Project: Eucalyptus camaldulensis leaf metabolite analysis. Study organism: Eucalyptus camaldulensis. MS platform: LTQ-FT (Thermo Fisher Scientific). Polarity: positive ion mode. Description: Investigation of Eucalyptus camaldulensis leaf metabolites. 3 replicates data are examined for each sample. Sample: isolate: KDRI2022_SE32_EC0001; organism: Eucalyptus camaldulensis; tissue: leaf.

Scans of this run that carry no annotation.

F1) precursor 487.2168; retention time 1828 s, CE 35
335.1123 100
355.2210 63
275.1215 10
336.1962 3
203.0968 3
356.2415 3
317.0891 2

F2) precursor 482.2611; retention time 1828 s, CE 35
153.0862 100
464.7216 98
170.8240 43
294.8975 30
332.9105 28
302.8367 14
259.0700 9
331.9493 5
276.9535 4
170.0695 3
302.1111 3
216.9866 2
241.1214 2
162.9574 2

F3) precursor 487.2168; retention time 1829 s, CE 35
335.1056 100
355.2056 63
275.1801 10
317.1628 3
336.1769 3
203.0658 3
356.1985 3

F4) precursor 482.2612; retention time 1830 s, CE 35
153.1020 100
464.8252 90
170.9641 38
294.9888 32
332.8322 31
464.0984 12
302.8586 10
258.9562 10
302.2221 7
277.0121 5
331.8274 4
240.9807 3

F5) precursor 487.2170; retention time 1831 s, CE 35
335.1120 100
355.2048 66
275.1721 10
336.1598 4
356.2741 3
317.1924 3
203.0788 2

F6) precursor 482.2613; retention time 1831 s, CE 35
153.1868 100
464.8338 80
170.9844 37
294.9876 35
332.8366 26
302.7455 17
464.2258 17
259.0030 11
332.1445 6
276.9328 4
241.0099 4
302.0606 3
428.8133 3

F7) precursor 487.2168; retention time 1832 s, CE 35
335.1159 100
355.2109 67
275.0771 9
336.1792 4
356.2998 4
317.1814 3
203.0550 3

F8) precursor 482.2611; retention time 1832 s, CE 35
153.1822 100
464.8539 87
170.8386 45
294.9669 30
332.7918 26
302.7838 19
464.1967 15
258.9035 10
331.9603 6
277.1165 4
241.0760 3
428.6839 2
162.9819 2

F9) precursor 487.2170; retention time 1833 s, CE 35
335.1246 100
355.2079 63
275.1778 8
336.2216 3
356.1936 3
317.1649 3
203.1456 3

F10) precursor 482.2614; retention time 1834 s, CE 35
153.1267 100
464.8906 87
170.9683 35
295.0875 32
332.9295 25
302.8440 15
258.9954 10
464.0136 8
332.2253 6
302.0394 4
240.9593 3
276.9934 3

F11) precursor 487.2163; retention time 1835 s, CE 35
335.1016 100
355.2126 60
275.0924 9
356.2995 4
336.1186 3
317.2044 3
203.1400 3

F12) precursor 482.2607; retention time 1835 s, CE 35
153.1108 100
464.8656 98
295.0009 38
170.9530 36
332.7698 32
302.8309 15
258.9273 11
464.0755 11
277.0048 5
241.0379 4
331.8111 4
302.0147 3
401.0240 2
363.0435 2

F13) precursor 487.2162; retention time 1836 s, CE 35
335.1299 100
355.2138 62
275.1656 9
336.2408 3
317.1764 3
356.2178 3
203.1166 3

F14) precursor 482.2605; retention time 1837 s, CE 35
153.0984 100
464.8441 86
170.8214 41
294.9620 36
332.8433 30
464.2055 19
302.8070 17
259.0349 12
276.9278 5
436.2830 3
428.7978 3
240.9718 3
401.1432 2
331.3925 2

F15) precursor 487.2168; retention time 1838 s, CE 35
335.1365 100
355.1882 60
275.0905 9
336.2179 4
203.1580 3
356.2056 3
317.1444 3

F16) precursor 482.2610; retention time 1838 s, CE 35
153.1118 100
464.9543 83
170.8902 41
294.9991 36
332.7033 27
464.2411 27
259.0161 11
276.9067 4
436.3374 4
241.0562 3
401.1853 3

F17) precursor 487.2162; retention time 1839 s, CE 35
335.1296 100
355.2046 64
275.1856 9
336.1139 4
356.2275 3
317.1902 3
203.0240 3

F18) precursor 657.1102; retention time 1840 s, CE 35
337.1042 100
235.0570 55
259.1523 47
319.2117 39
289.1046 38
277.0678 30
303.1248 30
301.1920 29
217.1321 23
205.1811 23
495.2180 22
275.1638 14
423.1884 14
355.1126 10

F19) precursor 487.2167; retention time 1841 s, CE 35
335.1559 100
355.1919 62
275.0985 10
336.1779 4
356.1967 3
203.1578 3
317.1671 3
319.1858 2

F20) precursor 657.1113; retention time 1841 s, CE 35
337.1960 100
235.0984 53
259.1124 46
319.1628 43
289.0758 36
277.1340 33
301.1329 27
303.0433 25
205.0630 23
217.0432 22
495.2830 17
275.1173 13
423.1428 12
245.1948 9

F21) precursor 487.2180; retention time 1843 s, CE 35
335.1097 100
355.2130 58
275.0916 10
336.2211 4
356.2686 4
317.0474 3
203.1421 2
319.1841 2
245.0509 2

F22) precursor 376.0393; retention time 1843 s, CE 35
308.0004 100

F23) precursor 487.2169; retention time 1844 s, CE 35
335.1066 100
355.2256 66
275.1727 9
336.0975 4
356.2518 3
319.2055 3
203.1136 2
317.1052 2

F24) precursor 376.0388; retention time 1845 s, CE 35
307.9786 100

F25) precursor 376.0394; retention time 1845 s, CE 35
307.9468 100

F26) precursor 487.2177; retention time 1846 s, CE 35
335.1332 100
355.2161 66
275.1188 11
336.2052 4
356.2536 3
203.0943 3
317.1599 3
319.2705 2

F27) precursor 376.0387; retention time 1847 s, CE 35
307.9833 100

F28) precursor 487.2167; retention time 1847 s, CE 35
335.1158 100
355.2177 61
275.1445 9
336.2118 4
317.2114 4
356.2788 3
203.1389 3
305.1646 2
319.1722 2
245.0487 2

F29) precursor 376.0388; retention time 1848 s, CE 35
307.9862 100

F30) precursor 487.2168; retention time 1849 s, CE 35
335.1241 100
355.2148 64
275.1679 9
305.2533 4
336.2267 3
203.1089 3
356.2830 3
317.1137 3
469.1681 2

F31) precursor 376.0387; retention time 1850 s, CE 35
307.9749 100

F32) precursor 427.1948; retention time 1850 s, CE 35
351.2833 100
409.2502 82
341.2155 39
383.0576 26
381.1074 19
345.8403 16
309.1794 11
245.1808 11
261.0264 10
379.2650 10
369.1958 9
362.4189 8
265.3005 6
275.2799 6

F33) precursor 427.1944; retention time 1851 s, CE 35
351.1497 100
409.2462 64
261.0247 15
341.2576 15
243.0771 14
309.2021 14
369.4466 14
383.1856 7
227.1521 6
360.8410 6
127.0428 6
406.0761 6
418.8255 5
329.1185 4

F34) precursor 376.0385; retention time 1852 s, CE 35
307.9726 100

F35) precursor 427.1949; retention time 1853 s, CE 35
351.2332 100
409.2134 86
417.7872 41
341.2783 26
359.4389 15
243.1882 15
261.1663 15
309.1117 11
247.0817 9
381.1189 7
367.3010 5
321.2917 5
206.9167 5
248.2905 4

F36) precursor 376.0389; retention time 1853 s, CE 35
307.9574 100

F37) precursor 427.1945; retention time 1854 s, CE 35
351.2721 100
409.1403 82
261.0815 24
341.2306 24
417.8715 14
369.2390 14
243.1202 12
345.9338 9
265.2143 8
309.2698 8
381.2321 7
418.7354 7
275.2694 6
276.8927 6

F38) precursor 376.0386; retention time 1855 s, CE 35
307.9984 100

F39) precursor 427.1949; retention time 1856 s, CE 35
351.1890 100
409.1741 46
341.1328 19
261.2047 16
418.1070 16
308.3066 14
381.2139 14
354.8313 11
243.1721 10
369.2680 10
380.2141 9
248.1520 9
247.2213 8
409.8716 8

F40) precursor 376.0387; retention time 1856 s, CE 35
307.9591 100

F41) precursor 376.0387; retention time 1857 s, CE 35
308.0058 100

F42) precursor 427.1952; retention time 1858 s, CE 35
409.2361 100
351.1519 67
417.8019 43
367.0642 24
275.1805 20
341.2461 15
381.1411 15
337.1564 14
248.0695 13
346.3196 13
247.0039 11
312.8226 10
229.0371 10
265.3182 9

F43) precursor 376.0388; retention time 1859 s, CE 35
308.0185 100

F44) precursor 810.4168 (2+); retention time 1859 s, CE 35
736.5594 100
680.0640 55
788.1335 20
1164.5482 17
722.5905 16
666.0635 15
737.4269 13
1165.5735 11
1065.4460 9
1221.5216 7
793.6673 7
792.8072 5
727.7465 5
1222.5402 5

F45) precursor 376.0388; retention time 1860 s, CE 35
307.9753 100

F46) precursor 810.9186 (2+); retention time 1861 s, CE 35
736.5595 100
679.8801 35
680.5096 27
788.1266 19
1164.5116 17
666.0683 15
722.6369 14
1165.5238 11
793.1815 10
737.4905 9
1065.4949 8
1221.5603 7
727.8162 6
994.4499 5

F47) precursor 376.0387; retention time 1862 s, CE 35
307.9639 100

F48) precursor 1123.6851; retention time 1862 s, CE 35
1065.6147 100
1105.6660 24
994.5708 8
1066.6932 5
1037.6187 4
1095.6503 4
863.4866 3

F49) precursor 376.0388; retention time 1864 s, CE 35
307.9750 100

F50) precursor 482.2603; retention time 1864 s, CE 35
153.1799 100
464.8374 79
401.1841 64
294.9853 38
332.7185 29
171.0334 27
464.0736 25
466.2352 21
436.1654 15
355.2225 12
420.6747 10
385.1229 9
472.9046 9
446.2408 6

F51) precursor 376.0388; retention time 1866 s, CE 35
307.9902 100

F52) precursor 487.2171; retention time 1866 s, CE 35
335.0942 100
355.1873 36
275.0916 11
317.1512 5
336.2074 4
356.3016 2
305.2064 2

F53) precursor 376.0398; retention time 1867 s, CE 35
307.9493 100

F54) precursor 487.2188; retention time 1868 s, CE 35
335.1360 100
355.2016 35
275.0938 12
317.0854 4
336.2247 4
356.2293 2

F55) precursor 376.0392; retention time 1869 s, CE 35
307.9831 100

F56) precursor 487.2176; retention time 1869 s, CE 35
335.1083 100
355.1978 38
275.1013 11
317.1380 4
336.1785 3
356.1833 3

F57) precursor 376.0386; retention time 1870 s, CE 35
307.9805 100

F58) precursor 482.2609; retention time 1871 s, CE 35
153.2014 100
464.8552 93
464.1654 41
295.1000 38
332.9250 34
401.0486 19
446.3653 10
444.4892 10
473.0476 7
320.2357 6
436.1075 6
328.1717 6
301.3074 6
420.4244 5

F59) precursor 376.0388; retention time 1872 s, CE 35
307.9817 100

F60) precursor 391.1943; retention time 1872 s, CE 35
229.1472 100
230.1266 3

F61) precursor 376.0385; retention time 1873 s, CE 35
307.9592 100

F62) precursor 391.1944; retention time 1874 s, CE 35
229.1255 100
230.1923 4

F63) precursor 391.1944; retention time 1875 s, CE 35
229.1574 100
230.1721 3

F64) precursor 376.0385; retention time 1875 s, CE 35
307.9675 100

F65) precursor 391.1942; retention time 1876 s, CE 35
229.1200 100
230.2168 3

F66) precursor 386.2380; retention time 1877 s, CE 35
207.1161 100
368.8765 17
368.2171 5
151.1638 4
298.2533 2

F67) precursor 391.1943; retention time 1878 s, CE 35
229.1381 100
230.1865 4

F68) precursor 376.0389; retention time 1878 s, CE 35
308.0003 100

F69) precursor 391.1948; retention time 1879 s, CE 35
229.1389 100
230.2397 3

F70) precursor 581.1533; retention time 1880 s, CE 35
563.1243 100
368.2147 90
367.1743 76
449.2375 61
535.2291 53
419.3026 50
550.3253 33
548.2493 31
537.2947 31
401.1451 30
369.3027 27
431.2305 26
549.3682 25
287.2453 23

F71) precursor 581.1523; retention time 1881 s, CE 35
563.2271 100
368.2411 86
419.2537 80
449.1942 54
367.2493 47
369.2404 32
400.9420 32
549.3264 31
267.2153 25
550.2386 24
491.3015 22
548.0988 20
535.1933 19
195.2217 18

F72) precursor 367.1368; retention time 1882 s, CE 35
205.0806 100
349.1437 10
185.1482 6
273.2089 4

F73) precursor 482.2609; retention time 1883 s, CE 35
464.7578 100
153.1151 77
170.8975 30
294.9373 28
302.8776 28
332.7764 22
302.1476 11
258.9142 8
332.0977 3
339.2224 3

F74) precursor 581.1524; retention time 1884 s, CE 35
419.2001 100
563.3288 89
368.3414 79
367.3162 69
548.2827 42
401.1123 39
550.3157 32
535.1019 30
551.2621 28
449.1757 27
562.6041 24
351.1922 23
287.1604 23
418.3293 19

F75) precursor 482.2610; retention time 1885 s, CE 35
153.1340 100
464.9024 97
170.9201 41
302.7244 38
294.9618 38
332.7025 29
464.1821 23
259.0169 8
301.8828 5
331.3442 3

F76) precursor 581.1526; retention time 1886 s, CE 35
419.1812 100
563.2766 55
368.3156 51
401.2251 42
367.2576 35
548.3297 30
491.3099 19
369.3724 17
195.1918 16
405.2275 15
562.5628 14
545.0668 14
551.3544 13
460.9526 13

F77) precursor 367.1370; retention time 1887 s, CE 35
205.0676 100
349.1782 12
185.0975 8
247.2431 3
191.1382 3
206.1115 2

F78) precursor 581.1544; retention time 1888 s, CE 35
419.0760 100
563.2776 45
401.2990 40
368.2098 38
405.1427 28
367.1967 23
548.3306 21
490.9736 18
369.2597 14
535.2558 12
449.3267 11
549.2957 10
550.3760 9
562.3561 8

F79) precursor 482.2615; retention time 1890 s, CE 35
153.1914 100
464.8636 96
170.9120 41
302.7799 37
294.9939 35
332.8730 24
464.1313 17
331.1025 6
332.1109 5
259.1196 5
301.7559 4
314.9720 3
170.1172 3
252.1094 3

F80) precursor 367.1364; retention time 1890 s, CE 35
205.0806 100
349.1415 20
185.1051 7
195.1552 2
323.1608 2

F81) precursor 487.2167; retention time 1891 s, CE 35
335.0989 100
355.2050 41
275.0974 11
336.1992 4
317.0609 4

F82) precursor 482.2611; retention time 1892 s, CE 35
153.1285 100
464.8071 81
295.0436 30
332.8877 21
302.8506 19
464.1111 13
302.1321 10
258.8718 9
331.3136 6
472.8820 5
328.1520 5
332.2464 4
315.1508 3
312.9291 2

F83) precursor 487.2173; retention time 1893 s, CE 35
335.0825 100
355.2184 55
275.1202 10
336.1630 4
317.1400 4
356.2739 3

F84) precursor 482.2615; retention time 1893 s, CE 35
464.7871 100
170.9086 41
294.9031 27
302.9624 20
332.8682 19
302.2650 11
464.0410 9
258.8065 9
331.3254 8
332.1554 6
328.1918 4
396.8172 4
401.1631 3
169.9646 3

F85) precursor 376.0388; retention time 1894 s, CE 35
307.9915 100

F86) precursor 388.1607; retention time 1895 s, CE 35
167.1181 100
149.1840 22
351.8400 8
335.0356 6
202.0431 5
147.1899 4
334.3085 2
351.1371 2

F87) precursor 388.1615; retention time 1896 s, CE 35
167.0968 100
149.0878 25
351.7602 11
335.1590 6
202.1255 4
186.9109 3

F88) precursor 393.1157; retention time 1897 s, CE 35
207.1511 100
209.0205 51
375.1189 9
227.0203 9
147.0924 4
165.1331 2

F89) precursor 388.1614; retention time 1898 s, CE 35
167.1667 100
352.7035 75
149.1750 24
351.9423 20
335.1138 6
202.1450 4
147.0901 4

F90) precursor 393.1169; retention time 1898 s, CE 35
207.0940 100
209.0833 51
226.9868 10
375.1686 8
147.0667 4
165.0960 3

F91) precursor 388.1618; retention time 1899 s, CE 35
167.1077 100
352.6976 74
149.1841 23
351.9729 19
335.0508 6
202.0866 4
147.1655 3
